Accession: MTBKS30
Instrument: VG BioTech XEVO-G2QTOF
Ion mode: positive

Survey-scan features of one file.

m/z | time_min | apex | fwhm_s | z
286.637 | 4.62 | 1.8e3 | 3 | -
592.285 | 4.62 | 1.3e4 | 4 | -
640.280 | 4.62 | 4.9e3 | 3 | -
611.293 | 4.62 | 4.7e3 | 2 | -
404.190 | 4.62 | 2.9e3 | 2 | 1
590.279 | 4.62 | 8.1e4 | 4 | -
753.327 | 4.62 | 5.3e3 | 3 | 1
626.293 | 4.63 | 2.0e3 | 1 | -
1075.533 | 4.64 | 1.7e3 | 1 | 1
641.282 | 4.64 | 1.6e3 | 3 | 1
1074.530 | 4.64 | 2.6e3 | 1 | -
572.268 | 4.65 | 1.2e4 | 3 | 1
595.312 | 4.65 | 1.6e3 | 2 | -
407.293 | 4.65 | 3.2e3 | 3 | 1
505.204 | 4.65 | 2.5e3 | 2 | 1
594.309 | 4.65 | 5.0e3 | 3 | -
576.299 | 4.65 | 4.1e3 | 3 | 1
947.483 | 4.65 | 3.2e3 | 3 | -
785.431 | 4.65 | 4.4e3 | 3 | 1
329.247 | 4.65 | 2.5e3 | 4 | 1
443.315 | 4.66 | 2.7e3 | 3 | 1
605.369 | 4.66 | 2.3e3 | 2 | 1
425.304 | 4.66 | 4.3e3 | 3 | -
426.306 | 4.67 | 1.7e3 | 2 | 1
624.273 | 4.67 | 1.6e3 | 1 | -
175.147 | 4.68 | 4.2e3 | 3 | 1
769.321 | 4.68 | 3.0e3 | 4 | 1
305.246 | 4.68 | 1.8e3 | 2 | 1
441.299 | 4.68 | 8.3e3 | 3 | 1
405.278 | 4.68 | 2.8e3 | 3 | 1
603.354 | 4.68 | 1.8e3 | 3 | 1
309.221 | 4.68 | 1.7e3 | 3 | 1
327.232 | 4.68 | 4.8e3 | 3 | -
345.242 | 4.68 | 3.6e3 | 3 | 1
459.309 | 4.68 | 2.6e3 | 3 | 1
423.288 | 4.68 | 5.1e3 | 3 | 1
316.212 | 4.71 | 2.4e3 | 3 | -
567.228 | 4.71 | 2.4e3 | 4 | -
139.075 | 4.71 | 1.7e3 | 3 | -
185.080 | 4.71 | 1.8e3 | 3 | 1
551.246 | 4.71 | 1.6e3 | 1 | -
737.331 | 4.71 | 9.2e3 | 4 | 1
551.235 | 4.71 | 2.8e3 | 3 | -
551.225 | 4.72 | 1.7e3 | 1 | -
754.330 | 4.72 | 4.0e3 | 3 | -
753.326 | 4.73 | 9.9e3 | 3 | -
755.331 | 4.73 | 1.7e3 | 3 | 1
641.282 | 4.73 | 2.1e3 | 2 | -
913.406 | 4.74 | 2.4e3 | 1 | -
209.153 | 4.74 | 9.9e3 | 4 | 1
640.278 | 4.74 | 5.3e3 | 3 | -
457.206 | 4.75 | 3.8e4 | 3 | 1
421.185 | 4.75 | 9.5e3 | 3 | -
137.095 | 4.75 | 2.2e3 | 3 | 1
495.163 | 4.75 | 3.9e3 | 3 | -
191.143 | 4.75 | 3.3e4 | 3 | 1
133.101 | 4.75 | 7.4e3 | 3 | -
439.196 | 4.75 | 2.2e4 | 3 | 1
403.175 | 4.75 | 2.6e3 | 3 | -
422.189 | 4.75 | 2.3e3 | 3 | 1
502.264 | 4.76 | 3.6e3 | 4 | -
1151.548 | 4.76 | 1.9e3 | 3 | -
592.283 | 4.77 | 2.0e3 | 1 | -
502.272 | 4.77 | 1.6e3 | 2 | -
177.054 | 4.78 | 3.1e3 | 6 | 1
459.310 | 4.79 | 4.8e3 | 4 | -
590.283 | 4.79 | 1.6e3 | 1 | 1
610.305 | 4.80 | 1.7e4 | 3 | 1
405.279 | 4.80 | 2.0e3 | 6 | -
169.086 | 4.81 | 3.8e3 | 4 | 1
423.290 | 4.81 | 3.0e3 | 6 | -
624.286 | 4.82 | 1.1e4 | 3 | 1
299.165 | 4.82 | 2.1e3 | 2 | 1
606.275 | 4.82 | 1.0e4 | 3 | 1
438.195 | 4.82 | 8.7e3 | 3 | -
725.303 | 4.83 | 2.0e3 | 2 | -
563.250 | 4.83 | 1.9e3 | 2 | 1
574.285 | 4.83 | 1.8e3 | 3 | -
608.273 | 4.83 | 1.6e3 | 1 | -
339.107 | 4.84 | 1.9e3 | 3 | -
458.211 | 4.84 | 2.1e3 | 4 | -
608.284 | 4.84 | 1.7e3 | 1 | -
440.200 | 4.85 | 1.9e3 | 3 | -
327.232 | 4.85 | 1.8e3 | 3 | 1
621.367 | 4.85 | 1.7e3 | 2 | -
441.300 | 4.85 | 3.8e3 | 6 | -
603.354 | 4.85 | 2.6e3 | 3 | 1
594.294 | 4.86 | 1.6e3 | 1 | -
421.186 | 4.86 | 2.9e3 | 3 | 1
592.296 | 4.86 | 1.3e4 | 4 | 1
133.101 | 4.87 | 2.1e3 | 4 | -
594.301 | 4.87 | 1.7e3 | 2 | -
497.179 | 4.87 | 6.3e3 | 3 | 1
1068.519 | 4.87 | 4.7e3 | 2 | 1
193.159 | 4.87 | 2.5e4 | 4 | -
211.169 | 4.88 | 4.6e4 | 4 | 1
175.148 | 4.88 | 7.8e3 | 4 | 1
917.439 | 4.88 | 7.3e3 | 2 | -
459.223 | 4.88 | 9.6e4 | 3 | 1
119.086 | 4.88 | 4.9e3 | 4 | -
423.202 | 4.88 | 2.5e3 | 3 | 1
441.211 | 4.88 | 1.7e3 | 3 | -
135.117 | 4.88 | 7.5e3 | 3 | 1
918.442 | 4.88 | 3.7e3 | 2 | -
504.281 | 4.88 | 3.5e3 | 3 | -
194.162 | 4.88 | 3.5e3 | 3 | -
109.101 | 4.88 | 1.8e3 | 3 | -
608.290 | 4.90 | 4.2e3 | 4 | -
609.293 | 4.91 | 1.6e3 | 3 | -
590.280 | 4.91 | 3.1e3 | 4 | -
603.355 | 4.93 | 2.3e3 | 3 | 1
425.304 | 4.93 | 2.2e3 | 3 | 1
327.232 | 4.93 | 8.0e3 | 3 | 1
441.301 | 4.93 | 1.3e4 | 5 | 1
345.243 | 4.93 | 5.7e3 | 3 | 1
309.221 | 4.93 | 2.9e3 | 3 | 1
423.290 | 4.94 | 7.9e3 | 6 | -
405.280 | 4.94 | 5.2e3 | 3 | 1
424.294 | 4.94 | 2.2e3 | 3 | -
636.304 | 4.96 | 3.6e3 | 3 | 1
440.193 | 4.98 | 1.7e3 | 1 | -
627.289 | 4.98 | 1.6e3 | 2 | -
607.279 | 4.98 | 4.4e3 | 3 | 1
420.185 | 4.98 | 2.4e3 | 3 | -
1082.501 | 4.98 | 2.2e3 | 2 | 1
438.196 | 4.99 | 1.8e4 | 3 | 1
825.429 | 4.99 | 2.4e3 | 3 | 1
645.367 | 4.99 | 1.7e3 | 3 | -
624.286 | 4.99 | 4.6e4 | 3 | 1
606.275 | 4.99 | 1.3e4 | 3 | -
1466.717 | 4.99 | 4.6e3 | 2 | 1
169.086 | 4.99 | 3.8e3 | 4 | 1
1467.751 | 4.99 | 1.9e3 | 1 | -
205.071 | 4.99 | 1.6e3 | 4 | -
535.237 | 5.00 | 1.7e3 | 3 | -
753.329 | 5.01 | 1.4e4 | 4 | -
754.332 | 5.02 | 5.8e3 | 4 | 1
457.296 | 5.02 | 2.3e3 | 3 | -
592.295 | 5.06 | 7.2e3 | 3 | 1
191.143 | 5.06 | 1.6e3 | 7 | 1
459.312 | 5.06 | 6.2e3 | 3 | 1
533.222 | 5.07 | 3.5e3 | 3 | -
737.334 | 5.08 | 6.3e3 | 3 | 1
574.287 | 5.10 | 2.4e3 | 3 | -
439.285 | 5.16 | 2.5e3 | 3 | 1
457.296 | 5.16 | 1.8e3 | 3 | -
314.139 | 5.18 | 2.9e3 | 3 | 1
572.269 | 5.19 | 5.3e3 | 3 | 1
567.229 | 5.19 | 1.9e3 | 4 | 1
535.238 | 5.20 | 2.9e3 | 3 | -
549.216 | 5.23 | 3.1e3 | 4 | 1
585.239 | 5.24 | 4.6e3 | 4 | 1
423.204 | 5.24 | 4.2e3 | 3 | -
169.086 | 5.24 | 7.1e3 | 4 | -
590.280 | 5.24 | 1.7e4 | 4 | 1
608.291 | 5.24 | 2.9e4 | 3 | 1
301.180 | 5.24 | 2.0e3 | 2 | 1
422.200 | 5.25 | 1.7e4 | 3 | -
610.294 | 5.25 | 3.5e3 | 3 | -
122.027 | 5.25 | 1.7e3 | 3 | -
551.286 | 5.29 | 2.1e3 | 3 | 1
303.232 | 5.29 | 1.6e3 | 3 | -
520.292 | 5.31 | 2.3e3 | 2 | 1
548.324 | 5.32 | 2.4e3 | 3 | 1
167.070 | 5.33 | 2.6e3 | 3 | 1
485.254 | 5.33 | 2.3e4 | 3 | -
139.075 | 5.33 | 5.5e3 | 3 | -
185.081 | 5.33 | 5.4e3 | 3 | -
1005.522 | 5.34 | 3.8e4 | 3 | 1
283.170 | 5.34 | 1.1e4 | 3 | -
301.181 | 5.34 | 7.3e3 | 3 | 1
467.243 | 5.34 | 3.5e3 | 3 | -
486.258 | 5.34 | 6.9e3 | 3 | -
265.159 | 5.34 | 3.3e3 | 3 | -
284.173 | 5.34 | 2.4e3 | 3 | -
1019.502 | 5.35 | 1.6e3 | 3 | 1
449.234 | 5.35 | 3.9e3 | 3 | 1
1103.490 | 5.35 | 3.8e3 | 3 | -
1008.532 | 5.35 | 1.8e3 | 2 | -
969.502 | 5.35 | 1.8e3 | 3 | -
1104.492 | 5.35 | 2.4e3 | 1 | -
1090.513 | 5.35 | 1.7e3 | 2 | 1
583.223 | 5.36 | 4.9e3 | 3 | 1
439.285 | 5.36 | 1.8e3 | 3 | -
169.086 | 5.36 | 9.5e3 | 4 | 1
1089.509 | 5.36 | 3.0e3 | 2 | -
301.217 | 5.36 | 1.6e3 | 4 | -
453.264 | 5.37 | 1.8e3 | 3 | -
737.333 | 5.38 | 9.2e3 | 3 | 1
471.276 | 5.38 | 4.1e3 | 3 | 1
489.286 | 5.38 | 2.4e3 | 3 | 1
435.254 | 5.38 | 1.7e3 | 3 | 1
425.305 | 5.39 | 2.6e3 | 3 | 1
407.294 | 5.39 | 2.2e3 | 3 | -
501.322 | 5.42 | 1.8e3 | 1 | -
709.371 | 5.42 | 1.7e3 | 2 | -
767.387 | 5.42 | 1.9e4 | 3 | 1
707.366 | 5.43 | 1.5e4 | 3 | 1
443.314 | 5.43 | 2.3e3 | 9 | -
784.410 | 5.43 | 2.1e3 | 1 | -
441.301 | 5.43 | 2.9e4 | 3 | 1
423.290 | 5.43 | 1.0e4 | 3 | 1
784.420 | 5.43 | 2.2e3 | 1 | -
501.325 | 5.43 | 1.6e3 | 2 | -
709.308 | 5.43 | 1.9e3 | 4 | 1
405.279 | 5.43 | 2.3e3 | 4 | 1
547.255 | 5.44 | 2.7e3 | 3 | -
533.222 | 5.46 | 4.4e3 | 3 | -
365.142 | 5.46 | 1.6e3 | 3 | 1
409.169 | 5.47 | 1.7e3 | 2 | 1
453.267 | 5.47 | 1.7e3 | 2 | 1
407.260 | 5.47 | 6.1e3 | 3 | 1
551.232 | 5.47 | 2.8e3 | 3 | 1
143.070 | 5.47 | 1.6e3 | 3 | -
534.225 | 5.48 | 1.7e3 | 2 | -
435.255 | 5.48 | 1.7e3 | 2 | -
592.296 | 5.48 | 3.6e3 | 2 | -
547.201 | 5.48 | 1.7e4 | 3 | 1
574.285 | 5.49 | 3.4e3 | 3 | 1
425.305 | 5.49 | 1.8e3 | 3 | -
468.247 | 5.51 | 1.8e3 | 5 | -
566.215 | 5.51 | 1.8e3 | 7 | -
449.233 | 5.51 | 3.7e3 | 7 | -
1123.505 | 5.51 | 2.3e3 | 4 | 1
565.212 | 5.51 | 5.1e3 | 7 | -
439.285 | 5.51 | 2.0e3 | 3 | 1
504.268 | 5.52 | 4.8e3 | 6 | -
467.244 | 5.52 | 5.5e3 | 7 | -
485.254 | 5.52 | 1.3e4 | 6 | 1
125.096 | 5.52 | 7.5e3 | 7 | -
397.132 | 5.52 | 2.2e3 | 6 | -
1184.450 | 5.52 | 1.7e3 | 5 | -
1201.457 | 5.53 | 3.1e4 | 6 | 1
503.265 | 5.53 | 1.4e4 | 6 | -
1121.500 | 5.53 | 8.8e3 | 5 | -
123.080 | 5.53 | 5.8e3 | 7 | 1
1085.480 | 5.53 | 3.4e3 | 4 | -
1165.436 | 5.53 | 2.8e3 | 4 | -
583.223 | 5.53 | 3.5e4 | 7 | 1
1183.447 | 5.53 | 3.1e3 | 4 | -
1086.483 | 5.54 | 2.2e3 | 4 | -
169.086 | 5.54 | 4.2e4 | 7 | 1
1122.503 | 5.54 | 5.1e3 | 5 | -
1203.461 | 5.54 | 1.0e4 | 5 | 1
1103.490 | 5.54 | 3.4e3 | 5 | 1
525.270 | 5.58 | 4.4e3 | 6 | -
524.261 | 5.61 | 1.7e3 | 5 | -
453.264 | 5.66 | 3.7e3 | 3 | 1
595.241 | 5.66 | 3.0e3 | 4 | -
407.294 | 5.69 | 2.0e3 | 5 | -
533.222 | 5.69 | 4.7e3 | 3 | 1
525.270 | 5.71 | 2.4e3 | 5 | -
1005.523 | 5.71 | 3.2e3 | 3 | 1
485.255 | 5.71 | 4.4e3 | 3 | 1
501.323 | 5.72 | 1.8e3 | 3 | 1
689.356 | 5.72 | 3.8e3 | 3 | 1
255.211 | 5.72 | 2.0e3 | 3 | 1
441.301 | 5.72 | 5.0e4 | 3 | 1
423.290 | 5.72 | 2.1e4 | 3 | 1
767.388 | 5.72 | 1.6e4 | 3 | 1
707.366 | 5.72 | 1.5e4 | 3 | 1
405.280 | 5.72 | 7.3e3 | 3 | 1
749.377 | 5.72 | 2.6e3 | 3 | -
671.346 | 5.72 | 2.3e3 | 3 | 1
709.372 | 5.75 | 1.6e3 | 3 | -
784.414 | 5.75 | 3.9e3 | 4 | -
805.347 | 5.75 | 1.7e3 | 4 | -
805.341 | 5.75 | 1.8e3 | 3 | -
301.217 | 5.78 | 1.6e3 | 3 | -
707.357 | 5.78 | 1.7e3 | 1 | 1
217.196 | 5.80 | 1.7e3 | 3 | -
235.206 | 5.80 | 1.6e3 | 2 | 1
439.286 | 5.81 | 1.6e3 | 3 | -
549.218 | 5.89 | 5.9e3 | 4 | -
415.227 | 5.89 | 2.3e3 | 3 | -
451.249 | 5.89 | 5.3e3 | 4 | -
433.238 | 5.90 | 3.8e3 | 3 | 1
531.206 | 5.90 | 2.6e4 | 4 | 1
550.220 | 5.90 | 2.1e3 | 4 | 1
568.231 | 5.90 | 5.7e3 | 4 | -
170.089 | 5.90 | 2.2e3 | 4 | -
1170.471 | 5.90 | 3.4e3 | 3 | -
469.259 | 5.90 | 2.7e3 | 4 | -
125.096 | 5.90 | 2.9e3 | 5 | -
567.228 | 5.91 | 1.8e4 | 5 | -
1169.468 | 5.91 | 5.4e3 | 3 | -
169.086 | 5.91 | 1.8e4 | 5 | -
1171.470 | 5.91 | 1.8e3 | 2 | -
452.251 | 5.91 | 1.6e3 | 4 | -
123.081 | 5.91 | 2.6e3 | 4 | -
569.229 | 5.91 | 1.9e3 | 4 | 1
1089.512 | 5.92 | 2.6e3 | 3 | 1
487.270 | 5.92 | 2.6e3 | 3 | 1
441.302 | 6.01 | 1.8e3 | 3 | -
485.256 | 6.03 | 1.6e3 | 3 | -
171.102 | 6.18 | 2.7e3 | 3 | -
226.180 | 6.19 | 2.2e3 | 2 | -
567.232 | 6.19 | 1.8e3 | 1 | -
567.228 | 6.20 | 1.8e3 | 3 | -
549.219 | 6.21 | 1.6e3 | 3 | -
169.086 | 6.27 | 4.0e3 | 4 | 1
973.528 | 6.41 | 1.8e3 | 1 | -
469.260 | 6.41 | 2.5e3 | 3 | 1
451.248 | 6.41 | 2.5e3 | 3 | 1
504.297 | 6.42 | 2.3e3 | 4 | -
973.534 | 6.42 | 2.2e3 | 2 | -
285.186 | 6.42 | 2.3e3 | 3 | -
515.211 | 6.42 | 1.8e3 | 3 | -
439.286 | 6.49 | 2.0e3 | 3 | 1
435.254 | 6.53 | 1.8e3 | 3 | -
217.195 | 6.69 | 3.9e3 | 3 | 1
423.290 | 6.72 | 3.2e3 | 3 | -
749.376 | 6.72 | 1.8e3 | 3 | 1
689.355 | 6.72 | 2.2e3 | 2 | 1
449.233 | 6.79 | 5.1e3 | 4 | -
467.244 | 6.80 | 2.1e3 | 4 | -
437.270 | 6.83 | 1.7e3 | 3 | -
504.299 | 6.88 | 1.9e3 | 1 | 1
504.297 | 6.90 | 2.2e3 | 5 | -
433.238 | 6.90 | 1.6e3 | 3 | 1
169.086 | 6.90 | 5.1e3 | 4 | -
470.262 | 6.90 | 2.4e3 | 3 | -
1011.488 | 6.90 | 2.2e3 | 3 | 1
283.170 | 6.90 | 4.2e3 | 3 | -
973.532 | 6.91 | 8.3e3 | 3 | 1
469.259 | 6.91 | 7.7e3 | 3 | -
301.181 | 6.91 | 2.7e3 | 3 | 1
525.226 | 6.91 | 1.8e3 | 4 | 1
532.328 | 6.91 | 1.6e3 | 4 | 1
265.160 | 6.91 | 1.6e3 | 3 | -
447.217 | 6.99 | 1.7e3 | 3 | -
285.185 | 7.13 | 3.2e3 | 3 | -
267.175 | 7.13 | 1.7e3 | 3 | -
471.274 | 7.14 | 1.6e3 | 3 | 1
486.286 | 7.23 | 1.9e3 | 4 | -
433.238 | 7.24 | 4.9e3 | 4 | -
451.248 | 7.24 | 2.4e3 | 4 | -
514.317 | 7.25 | 1.6e3 | 6 | -
435.253 | 7.39 | 3.2e3 | 4 | -
311.200 | 7.39 | 1.7e3 | 3 | -
149.023 | 7.45 | 1.1e4 | 4 | 1
178.058 | 7.45 | 1.6e3 | 3 | 1
177.054 | 7.46 | 1.1e4 | 4 | -
172.169 | 7.71 | 5.4e3 | 3 | -
449.232 | 8.14 | 2.2e3 | 3 | -
518.323 | 8.54 | 1.6e3 | 3 | -
111.020 | 10.73 | 5.4e3 | 116 | -
112.017 | 10.73 | 2.3e3 | 47 | -
607.255 | 10.82 | 2.7e3 | 3 | -
607.249 | 10.84 | 1.8e3 | 1 | -
280.263 | 10.87 | 1.6e3 | 1 | -
598.636 | 10.89 | 1.9e3 | 0 | 1
267.268 | 10.90 | 6.0e3 | 7 | -
626.659 | 10.94 | 2.0e3 | 1 | 1
283.263 | 10.98 | 4.8e3 | 10 | 1
794.250 | 11.01 | 1.8e3 | 3 | -
793.247 | 11.02 | 4.3e3 | 3 | -
338.342 | 11.03 | 5.5e3 | 4 | -
339.345 | 11.05 | 1.6e3 | 3 | -
190.957 | 11.06 | 3.9e3 | 112 | -
609.272 | 11.07 | 1.6e3 | 1 | 1
147.931 | 11.07 | 3.6e3 | 103 | -
256.264 | 11.08 | 6.2e3 | 2 | -
85.076 | 11.08 | 2.1e3 | 102 | -
270.279 | 11.09 | 2.5e3 | 2 | -
620.264 | 11.10 | 4.9e3 | 3 | -
188.958 | 11.10 | 4.1e3 | 109 | 1
149.931 | 11.10 | 3.5e3 | 101 | -
621.272 | 11.11 | 2.9e4 | 3 | 1
282.279 | 11.13 | 1.7e4 | 2 | 1
609.271 | 11.13 | 3.1e3 | 3 | -
101.071 | 11.14 | 2.8e3 | 36 | -
225.168 | 11.15 | 1.8e3 | 12 | -
144.982 | 11.17 | 1.6e3 | 22 | -
592.270 | 11.18 | 3.7e3 | 3 | -
226.180 | 11.19 | 1.6e3 | 5 | 1
593.277 | 11.19 | 4.0e4 | 3 | 1
271.275 | 11.20 | 3.5e3 | 3 | -
224.165 | 11.21 | 1.0e4 | 32 | -
128.107 | 11.23 | 1.7e3 | 9 | -
338.342 | 11.31 | 3.5e3 | 3 | -
225.168 | 11.35 | 1.9e3 | 11 | -
128.107 | 11.35 | 1.9e3 | 27 | 1
606.284 | 11.40 | 1.7e3 | 4 | -
608.297 | 11.41 | 1.4e4 | 3 | -
645.250 | 11.41 | 4.4e3 | 3 | 1
607.293 | 11.41 | 3.4e4 | 3 | -
609.298 | 11.42 | 3.4e3 | 3 | -
310.310 | 11.49 | 2.7e3 | 2 | -
149.023 | 11.50 | 1.8e3 | 4 | -
391.284 | 11.51 | 5.4e3 | 4 | -
429.240 | 11.51 | 4.1e3 | 4 | 1
897.591 | 11.54 | 2.5e3 | 5 | -
853.564 | 11.56 | 2.6e3 | 7 | 1
809.538 | 11.57 | 2.5e3 | 7 | 1
721.492 | 11.57 | 2.6e3 | 1 | -
677.460 | 11.60 | 2.9e3 | 6 | -
721.486 | 11.60 | 2.9e3 | 6 | -
765.513 | 11.60 | 2.6e3 | 7 | -
633.435 | 11.60 | 2.7e3 | 5 | 1
